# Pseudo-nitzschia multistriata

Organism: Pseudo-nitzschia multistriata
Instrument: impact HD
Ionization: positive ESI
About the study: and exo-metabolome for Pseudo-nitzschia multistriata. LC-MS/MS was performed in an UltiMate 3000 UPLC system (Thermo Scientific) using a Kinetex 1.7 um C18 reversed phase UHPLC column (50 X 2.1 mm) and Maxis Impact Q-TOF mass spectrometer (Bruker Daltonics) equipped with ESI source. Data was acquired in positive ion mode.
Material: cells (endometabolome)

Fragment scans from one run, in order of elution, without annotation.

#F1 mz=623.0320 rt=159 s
Product m/z = 623.0319 558.0134 541.0050 540.0023 477.9833 475.9854 457.9749 455.9809 415.9642 413.9675 393.9604 351.9486 333.9343 331.9381 289.9254
Relative intensity = 100 30 11 80 33 19 5 16 11 11 16 7 4 8 6

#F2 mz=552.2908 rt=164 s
Product m/z = 552.2897 534.2795 339.1327 325.1463 323.1681 323.1297 321.1176 258.0918 256.0595 249.1641 237.0874 231.1527 203.0799 185.0488 184.0447 173.0462 167.0531 137.0220 124.9639 104.0660 102.0130 86.0518
Relative intensity = 20 5 2 2 1 2 2 2 2 2 1 2 2 4 100 2 2 2 4 28 2 5

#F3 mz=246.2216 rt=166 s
Product m/z = 246.2218 228.2104 202.1906 181.0006 163.0409 142.0465 131.0511 124.0467 123.0410 107.0441 106.0455 102.0494 91.0106 88.0316 85.0571
Relative intensity = 100 15 10 4 4 5 4 4 5 4 12 5 6 23 5

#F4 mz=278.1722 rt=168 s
Product m/z = 278.1722 234.1136 233.1101 219.0888 218.0847 217.0771 205.0754 204.0673 203.0598 193.0733 192.0638 191.0582 179.0561 178.0487 155.0531 141.0354 129.0335 117.0311 115.0154 105.0287 91.0106 84.0357
Relative intensity = 32 11 69 10 71 12 55 37 31 15 25 100 38 27 45 9 25 80 13 60 58 8

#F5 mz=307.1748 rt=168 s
Product m/z = 249.0934 205.0996 175.0489 170.9849 151.0423 137.0593 137.0245 133.0688 131.0496 127.0750 123.0430 123.0058 122.0339 119.0470 113.0556 110.0652 109.0612 109.0250 85.0569 83.0397 81.0235 67.0043
Relative intensity = 3 2 2 2 5 4 14 2 2 8 3 2 3 5 3 14 100 18 4 5 4 3

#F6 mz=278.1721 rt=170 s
Product m/z = 278.1728 234.1126 233.1113 231.0940 219.0891 218.0846 217.0773 205.0753 204.0664 203.0603 193.0718 192.0629 191.0581 179.0554 178.0499 155.0533 141.0358 129.0336 117.0315 115.0156 105.0296 91.0100
Relative intensity = 36 15 71 11 14 72 14 64 38 35 14 25 100 50 22 48 11 24 84 10 52 43

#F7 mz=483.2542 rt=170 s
Product m/z = 322.1935 321.1921 231.1513 229.1367 211.1236 201.1363 187.1200 185.1057 183.0869 169.0714 159.0855 157.0723 155.0518 147.0831 146.0728 145.0668 133.0653 131.0506 129.0338 121.0626 119.0465 91.0097
Relative intensity = 20 43 17 74 58 32 26 22 25 38 28 22 22 24 16 100 26 82 16 19 32 23

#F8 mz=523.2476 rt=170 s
Product m/z = 523.2485 521.2258 481.2025 442.1824 441.1859 441.1572 383.2346 331.0854 295.1370 293.1150 278.1660 277.1622 263.1115 259.0653 223.0968 195.0745 184.0450 179.0764 161.0659 137.0251 121.0635 111.0046
Relative intensity = 100 7 4 3 4 3 4 3 5 4 5 5 3 4 3 3 14 4 3 18 6 4

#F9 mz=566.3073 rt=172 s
Product m/z = 566.3073 548.2959 534.2847 343.1744 277.1651 258.0934 231.1492 185.0490 184.0453 124.9632 104.0663 97.0216 86.0521
Relative intensity = 13 2 3 1 1 3 2 6 100 3 11 1 2

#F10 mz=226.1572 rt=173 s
Product m/z = 210.1293 209.1286 167.0757 154.0610 153.0588 151.0755 145.0661 135.0472 125.0603 123.0417 121.0640 111.0067 109.0625 107.0453 105.0289 95.0418 93.0263 91.0082 84.9836 69.0239
Relative intensity = 12 100 7 5 30 4 5 4 13 16 5 8 4 11 4 5 6 7 5 4

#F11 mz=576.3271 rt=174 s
Product m/z = 576.3317 558.3203 518.2531 517.2493 394.2533 393.2538 329.1415 319.2109 237.0903 207.1215 186.0516 185.0468 184.0455 181.0551 149.0634 139.0728 124.9621 123.0042 109.0600 104.0665 101.0206 86.0530
Relative intensity = 5 4 6 10 2 11 1 3 1 1 1 8 100 2 1 1 3 1 3 10 2 3

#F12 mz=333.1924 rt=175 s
Product m/z = 164.0484 163.0443 161.0645 155.0746 137.0607 136.0480 135.0448 133.0664 127.0754 119.0481 117.0313 110.0647 109.0612 109.0244 107.0451 105.0297 95.0063 93.0256 91.0112 83.0401 81.0249 79.0075
Relative intensity = 1 17 2 2 5 3 37 2 5 2 3 9 100 1 7 3 2 2 3 2 2 1

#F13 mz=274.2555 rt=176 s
Product m/z = 274.2558 257.2472 256.2429 231.2285 230.2244 213.2151 212.2124 203.1192 195.1141 191.0556 161.0627 106.0459 105.0296 102.0493 88.0313 70.0167
Relative intensity = 100 1 15 1 5 1 2 1 1 1 1 8 1 4 8 2

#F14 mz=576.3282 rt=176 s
Product m/z = 576.3290 561.2285 540.2863 521.2145 517.2468 355.1836 309.1127 295.1426 293.1520 258.0926 255.1037 241.0823 229.1780 185.0513 184.0442 166.0266 128.0040 126.9996 120.0471 104.0653 97.0257
Relative intensity = 7 5 6 6 14 11 7 9 9 6 13 9 7 7 100 6 5 11 7 30 5

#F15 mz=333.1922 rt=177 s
Product m/z = 171.0903 163.0443 157.0693 151.0796 145.0673 143.0522 137.0628 136.0469 135.0448 133.0669 131.0490 127.0744 117.0309 113.0571 110.0648 109.0609 108.0489 107.0454 91.0113 85.0569 83.0407 81.0228
Relative intensity = 3 12 3 5 3 2 3 3 39 3 3 4 4 3 6 100 2 11 5 2 6 4

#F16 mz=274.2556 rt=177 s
Product m/z = 274.2553 256.2432 255.2359 254.2276 230.2240 212.2089 195.1075 191.0620 163.0807 161.0625 149.0980 147.0813 135.0784 123.0432 111.0397 106.0463 102.0501 100.0337 88.0323 70.0147
Relative intensity = 100 13 10 16 3 7 4 4 4 7 7 3 4 12 4 14 8 6 10 7

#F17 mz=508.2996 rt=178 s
Product m/z = 506.3232 505.3277 488.2652 451.1804 445.2527 305.1947 209.0541 191.0830 185.0481 184.0457 163.0821 146.9480 133.0630 131.0539 129.0193 124.9834 124.9636 109.0242 106.0227 105.0279 104.0646 86.0523
Relative intensity = 14 15 5 25 4 7 7 5 4 100 5 11 9 5 4 5 13 5 4 7 16 6

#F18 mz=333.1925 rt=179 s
Product m/z = 177.0620 163.0444 161.0638 159.0487 137.0605 136.0492 135.0453 133.0658 127.0755 119.0463 119.0215 117.0319 110.0652 109.0611 109.0245 107.0451 105.0291 95.0060 91.0104 81.0236 79.0067 67.0045
Relative intensity = 4 22 4 3 5 4 41 4 3 3 3 3 6 100 3 24 4 4 6 2 2 2

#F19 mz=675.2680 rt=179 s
Product m/z = 675.2685 673.4070 672.4302 672.3146 659.2591 658.2606 657.2541 646.2516 645.2501 644.2479 643.2374 616.2244 557.2020 515.1942 497.1840 409.2615 341.1405 251.1026 184.0438 149.0666 147.0833 109.0599
Relative intensity = 100 4 3 4 5 11 22 7 14 30 14 3 3 3 4 3 3 3 3 3 3 3

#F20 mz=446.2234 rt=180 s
Product m/z = 306.1995 305.1965 274.1992 231.1525 213.1401 171.0865 147.0829 145.0667 135.0790 133.0661 129.0358 121.0639 119.0462 109.0623 109.0246 107.0485 105.0274 95.0438 93.0285 91.0113 81.0237 79.0073
Relative intensity = 14 100 14 7 7 14 7 9 8 31 5 11 7 16 7 6 12 6 6 19 9 8

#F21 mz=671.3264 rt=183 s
Product m/z = 671.3264 510.2726 509.2677 347.0830 233.1687 216.1570 184.0448 123.0794 109.0606
Relative intensity = 100 3 13 1 1 1 1 1 1

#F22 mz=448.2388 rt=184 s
Product m/z = 446.3043 309.2247 308.2143 307.2124 276.2158 215.1561 202.0853 173.1052 161.1003 159.0844 149.0988 138.9995 138.0640 135.0820 123.0792 123.0437 111.0451 109.0612 109.0290 95.0427 93.0263 81.0251
Relative intensity = 7 10 15 100 10 14 7 6 6 6 9 6 8 22 7 11 6 6 6 8 25 11

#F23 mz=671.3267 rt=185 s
Product m/z = 671.3263 669.3000 638.2641 637.2679 511.2843 327.2356 310.2293 309.2270 262.0933 237.1955 235.1828 235.1066 217.1702 184.0469 169.0567 165.0615 163.0312 135.0816 133.0655 126.9971 123.0415 121.0627
Relative intensity = 100 18 20 52 13 19 11 9 11 14 94 11 50 32 11 17 12 9 12 14 16 16

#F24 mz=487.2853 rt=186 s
Product m/z = 231.1519 213.1396 189.1362 184.0453 171.0871 157.0695 149.0627 147.0835 145.0676 143.0514 135.0817 133.0655 131.0495 124.9629 121.0633 119.0473 107.0449 105.0290 104.0661 93.0269 91.0107 86.0519
Relative intensity = 18 27 5 100 13 8 7 25 15 6 14 27 17 9 15 13 8 13 24 8 10 6

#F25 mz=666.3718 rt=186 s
Product m/z = 471.2925 327.2393 310.2268 309.2265 236.1878 235.1837 218.1753 217.1717 184.0452 163.0294 161.1000 151.1159 147.0840 145.0157 137.0975 135.0815 133.0645 127.0026 123.0795 121.0633 109.0612 95.0432
Relative intensity = 5 11 8 88 14 100 12 67 9 13 9 6 7 12 10 17 12 7 11 7 10 11

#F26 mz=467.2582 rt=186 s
Product m/z = 305.1964 171.0864 147.0828 145.0674 135.0810 133.0651 131.0492 129.0317 127.0023 121.0627 119.0467 107.0448 105.0289 100.9816 96.9857 95.0420 93.0266 91.0105 90.9953 84.9835 79.0078 72.9796
Relative intensity = 59 27 25 33 22 67 32 20 39 29 32 26 69 22 45 18 37 100 32 37 38 20

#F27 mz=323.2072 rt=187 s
Product m/z = 231.1514 213.1393 187.1205 185.1046 171.0872 159.0848 157.0692 149.0629 147.0835 145.0674 143.0513 135.0816 133.0655 131.0495 129.0331 121.0636 119.0471 107.0451 105.0292 95.0427 93.0267 91.0104
Relative intensity = 58 70 17 17 55 23 28 16 93 56 24 37 100 52 22 52 51 32 68 19 31 49

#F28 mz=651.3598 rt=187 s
Product m/z = 327.2376 310.2289 309.2269 236.1865 235.1839 218.1766 217.1705 163.0293 161.0997 151.1159 147.0816 145.0158 137.0973 135.0812 133.0650 123.0798 121.0627 119.0478 109.0603 95.0421 90.9944 81.0244
Relative intensity = 8 18 77 21 100 13 81 12 11 13 7 8 10 15 10 9 14 6 18 11 6 8

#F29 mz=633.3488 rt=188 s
Product m/z = 633.3398 453.2720 315.2119 311.2395 310.2335 309.2278 236.1873 235.1844 184.0446 183.0358 175.1186 153.0236 148.0284 147.0830 145.0164 127.0018 109.0617 108.9887 96.9866 95.0414 90.9962 84.9839
Relative intensity = 9 11 8 11 28 100 10 18 10 14 10 8 8 10 26 14 17 10 16 9 12 9

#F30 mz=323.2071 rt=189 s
Product m/z = 231.1514 214.1414 213.1389 187.1201 171.0858 157.0689 147.0844 145.0675 143.0521 135.0813 133.0660 131.0495 129.0332 121.0641 119.0472 109.0613 105.0292 95.0420 93.0257 91.0105 81.0236 79.0076
Relative intensity = 44 28 69 28 77 45 80 74 40 41 100 51 31 74 93 24 83 40 66 78 27 50
